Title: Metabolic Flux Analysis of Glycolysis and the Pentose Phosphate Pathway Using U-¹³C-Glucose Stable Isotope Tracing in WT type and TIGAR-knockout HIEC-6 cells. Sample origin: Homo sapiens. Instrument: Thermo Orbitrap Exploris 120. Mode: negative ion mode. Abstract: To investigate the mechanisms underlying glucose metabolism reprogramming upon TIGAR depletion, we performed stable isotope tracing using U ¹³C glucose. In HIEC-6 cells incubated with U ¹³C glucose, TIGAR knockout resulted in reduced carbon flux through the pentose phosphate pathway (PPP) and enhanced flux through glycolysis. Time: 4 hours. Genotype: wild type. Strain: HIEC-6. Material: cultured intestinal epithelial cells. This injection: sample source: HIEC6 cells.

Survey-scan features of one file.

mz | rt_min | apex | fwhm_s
748.5493 | 0.39 | 2.7e5 | 3
313.1917 | 0.39 | 2.1e5 | 4
793.5727 | 0.39 | 1.9e5 | 3
383.2203 | 0.39 | 1.8e5 | 3
240.0631 | 0.39 | 1.7e5 | 2
249.1496 | 0.39 | 1.5e6 | 2
770.5342 | 0.39 | 1.4e6 | 3
184.9843 | 0.39 | 8.8e5 | 1
842.5908 | 0.39 | 6.4e5 | 4
353.2099 | 0.39 | 5.4e5 | 3
335.2205 | 0.39 | 5.2e5 | 4
838.5600 | 0.39 | 4.9e5 | 3
768.5182 | 0.39 | 4.6e5 | 4
432.1927 | 0.39 | 4.5e5 | 3
805.5789 | 0.39 | 4.1e5 | 2
356.2628 | 0.39 | 3.9e5 | 2
788.5233 | 0.39 | 3.4e5 | 2
120.0316 | 0.39 | 3.3e5 | 5
461.2939 | 0.39 | 3.1e5 | 4
425.1093 | 0.39 | 2.9e5 | 3
101.0608 | 0.39 | 2.9e5 | 43
814.5600 | 0.39 | 2.7e5 | 4
351.2516 | 0.39 | 2.6e5 | 2
136.8932 | 0.39 | 2.4e5 | 2
397.2266 | 0.39 | 2.2e5 | 2
824.5805 | 0.39 | 1.9e5 | 4
255.5098 | 0.39 | 1.8e5 | 3
370.2785 | 0.40 | 6.8e5 | 3
804.5759 | 0.40 | 4.5e5 | 4
764.5444 | 0.40 | 3.8e5 | 3
746.5129 | 0.40 | 3.2e5 | 4
865.5789 | 0.40 | 2.9e5 | 3
396.1461 | 0.40 | 2.8e5 | 3
892.6065 | 0.40 | 2.6e5 | 1
531.4396 | 0.40 | 2.5e5 | 2
817.5796 | 0.40 | 1.0e6 | 3
722.5341 | 0.40 | 8.3e5 | 3
239.2017 | 0.40 | 8.3e5 | 3
690.4503 | 0.40 | 6.0e5 | 4
748.5286 | 0.40 | 5.7e5 | 4
867.5948 | 0.40 | 5.6e5 | 3
165.0409 | 0.40 | 5.1e5 | 2
323.1687 | 0.40 | 4.6e5 | 2
208.0728 | 0.40 | 4.0e5 | 1
722.5131 | 0.40 | 3.9e5 | 4
357.1496 | 0.40 | 3.8e5 | 3
697.3916 | 0.40 | 3.7e5 | 2
422.3275 | 0.40 | 3.5e5 | 3
152.0353 | 0.40 | 3.4e5 | 1
257.1395 | 0.40 | 3.4e5 | 2
354.2472 | 0.40 | 3.4e5 | 2
720.5183 | 0.40 | 3.4e5 | 4
821.6004 | 0.40 | 3.2e5 | 2
321.2200 | 0.40 | 3.0e5 | 2
796.5491 | 0.40 | 2.8e5 | 2
776.5449 | 0.40 | 2.3e5 | 3
762.5081 | 0.40 | 2.2e5 | 3
187.0976 | 0.40 | 2.2e5 | 3
481.1635 | 0.40 | 2.0e5 | 4
749.5527 | 0.40 | 1.9e5 | 2
201.0255 | 0.40 | 1.9e5 | 4
765.5261 | 0.40 | 1.7e5 | 3
343.2278 | 0.40 | 1.6e5 | 3
514.1957 | 0.40 | 1.6e5 | 2
309.2047 | 0.41 | 8.2e5 | 2
299.0265 | 0.41 | 4.1e5 | 2
149.0096 | 0.41 | 2.8e5 | 2
792.5673 | 0.41 | 2.6e5 | 2
505.4240 | 0.41 | 2.3e5 | 2
238.0721 | 0.41 | 2.3e5 | 2
556.2682 | 0.41 | 2.2e5 | 2
489.2129 | 0.41 | 2.0e5 | 3
692.4661 | 0.41 | 1.9e5 | 3
247.1704 | 0.41 | 1.8e5 | 3
720.4977 | 0.41 | 1.8e5 | 3
342.2471 | 0.41 | 6.8e5 | 3
251.2016 | 0.41 | 5.5e5 | 3
309.1530 | 0.41 | 5.2e5 | 2
283.1105 | 0.41 | 4.9e5 | 2
149.0608 | 0.41 | 4.8e5 | 4
249.1861 | 0.41 | 4.4e5 | 2
766.5383 | 0.41 | 3.9e5 | 2
762.5293 | 0.41 | 3.5e5 | 3
296.2313 | 0.41 | 2.7e5 | 3
665.4381 | 0.41 | 2.5e5 | 2
323.2204 | 0.41 | 2.4e5 | 3
323.2340 | 0.41 | 2.3e5 | 3
99.0452 | 0.41 | 1.8e5 | 3
195.1389 | 0.42 | 1.2e6 | 1
365.1394 | 0.42 | 1.0e6 | 2
299.1491 | 0.42 | 6.9e5 | 2
237.1860 | 0.42 | 3.9e5 | 3
283.1373 | 0.42 | 3.5e5 | 2
379.1561 | 0.42 | 2.0e5 | 2
250.1450 | 0.42 | 2.0e5 | 2
225.1860 | 0.42 | 1.5e6 | 2
299.2591 | 0.42 | 1.0e6 | 4
293.2123 | 0.42 | 4.0e5 | 3
764.5234 | 0.42 | 2.6e5 | 4
283.2280 | 0.42 | 2.2e5 | 4
295.1890 | 0.42 | 1.9e5 | 1
167.1441 | 0.42 | 1.8e5 | 2
169.0870 | 0.42 | 1.7e5 | 2
239.1289 | 0.43 | 1.5e6 | 2
319.2279 | 0.43 | 3.9e5 | 4
664.4348 | 0.43 | 3.6e5 | 4
445.1868 | 0.43 | 3.5e5 | 4
285.1708 | 0.43 | 2.0e5 | 1
501.2423 | 0.43 | 1.7e5 | 1
273.1708 | 0.43 | 1.6e5 | 1
269.2122 | 0.43 | 1.5e6 | 4
295.2279 | 0.43 | 1.2e6 | 4
151.0401 | 0.43 | 8.0e5 | 1
207.1391 | 0.43 | 5.1e5 | 2
197.0204 | 0.43 | 4.2e5 | 1
144.0455 | 0.43 | 3.9e5 | 1
136.0166 | 0.43 | 3.9e5 | 1
223.1704 | 0.43 | 3.6e5 | 3
248.9733 | 0.43 | 3.0e5 | 4
277.1810 | 0.43 | 3.0e5 | 2
328.2314 | 0.43 | 2.9e5 | 2
168.9894 | 0.43 | 1.1e6 | 6
185.1547 | 0.43 | 1.1e6 | 1
235.1704 | 0.43 | 3.2e5 | 2
223.1339 | 0.43 | 3.0e5 | 2
255.1967 | 0.43 | 2.9e5 | 3
281.1734 | 0.43 | 2.9e5 | 2
317.2123 | 0.43 | 2.2e5 | 4
138.0197 | 0.44 | 1.7e6 | 1
708.4458 | 0.44 | 2.8e5 | 4
168.0302 | 0.44 | 2.6e5 | 2
267.1966 | 0.44 | 2.3e5 | 3
295.1375 | 0.44 | 2.0e5 | 2
263.1653 | 0.44 | 2.0e5 | 3
271.2279 | 0.44 | 1.2e6 | 3
211.1703 | 0.44 | 6.3e5 | 3
233.1547 | 0.44 | 2.3e5 | 4
117.9287 | 0.45 | 1.3e6 | 2
311.2229 | 0.45 | 2.9e5 | 5
151.0765 | 0.45 | 1.6e5 | 2
225.0720 | 0.45 | 8.9e5 | 1
369.0564 | 0.45 | 5.2e5 | 2
761.5818 | 0.46 | 6.0e5 | 5
243.1602 | 0.46 | 1.6e5 | 2
277.1446 | 0.46 | 7.5e5 | 2
759.5658 | 0.46 | 5.3e5 | 5
241.1810 | 0.46 | 3.2e5 | 3
197.1547 | 0.47 | 6.8e5 | 4
84.9906 | 0.47 | 4.4e5 | 2
353.0489 | 0.47 | 5.5e5 | 2
630.3413 | 0.47 | 4.0e5 | 5
230.9969 | 0.47 | 3.3e5 | 1
608.3571 | 0.47 | 2.4e5 | 4
313.2385 | 0.47 | 2.4e5 | 7
251.1653 | 0.48 | 1.8e6 | 2
227.1653 | 0.48 | 3.7e5 | 3
241.0731 | 0.48 | 3.5e5 | 2
733.5502 | 0.48 | 3.3e5 | 5
108.0455 | 0.48 | 2.3e5 | 1
87.0034 | 0.48 | 1.9e5 | 1
236.0963 | 0.48 | 2.5e5 | 2
168.9894 | 0.48 | 8.1e5 | 2
273.1272 | 0.48 | 4.5e5 | 5
162.9824 | 0.49 | 1.0e6 | 1
183.1390 | 0.49 | 6.0e5 | 2
315.2541 | 0.49 | 1.8e5 | 4
144.8664 | 0.49 | 1.6e5 | 7
236.1054 | 0.49 | 1.0e6 | 3
221.1547 | 0.49 | 5.9e5 | 3
472.2188 | 0.49 | 2.4e5 | 4
393.1011 | 0.49 | 2.1e5 | 2
211.0563 | 0.49 | 1.9e5 | 1
225.0076 | 0.50 | 2.4e5 | 2
109.0295 | 0.50 | 2.2e5 | 1
552.2733 | 0.50 | 1.2e6 | 5
168.9893 | 0.50 | 8.2e5 | 2
554.2893 | 0.50 | 5.6e5 | 6
243.1965 | 0.50 | 2.6e5 | 2
213.0324 | 0.50 | 2.1e5 | 1
529.2767 | 0.51 | 1.1e6 | 5
239.1264 | 0.51 | 1.1e6 | 2
506.2888 | 0.51 | 4.9e5 | 6
98.9491 | 0.51 | 4.2e5 | 1
309.1704 | 0.51 | 3.0e5 | 4
334.0833 | 0.51 | 1.9e5 | 1
610.2763 | 0.51 | 1.7e5 | 5
414.2133 | 0.52 | 9.4e5 | 3
553.2767 | 0.52 | 3.6e5 | 6
169.1234 | 0.52 | 3.3e5 | 3
526.2576 | 0.52 | 7.9e5 | 5
213.1496 | 0.52 | 7.0e5 | 3
215.1288 | 0.52 | 1.8e5 | 2
883.5341 | 0.52 | 5.3e5 | 5
73.0295 | 0.52 | 3.6e5 | 12
885.5500 | 0.53 | 8.6e5 | 4
269.1395 | 0.53 | 5.5e5 | 3
256.1554 | 0.53 | 2.9e5 | 2
228.1605 | 0.53 | 1.9e5 | 2
122.0612 | 0.53 | 1.7e5 | 1
168.9894 | 0.54 | 8.0e5 | 4
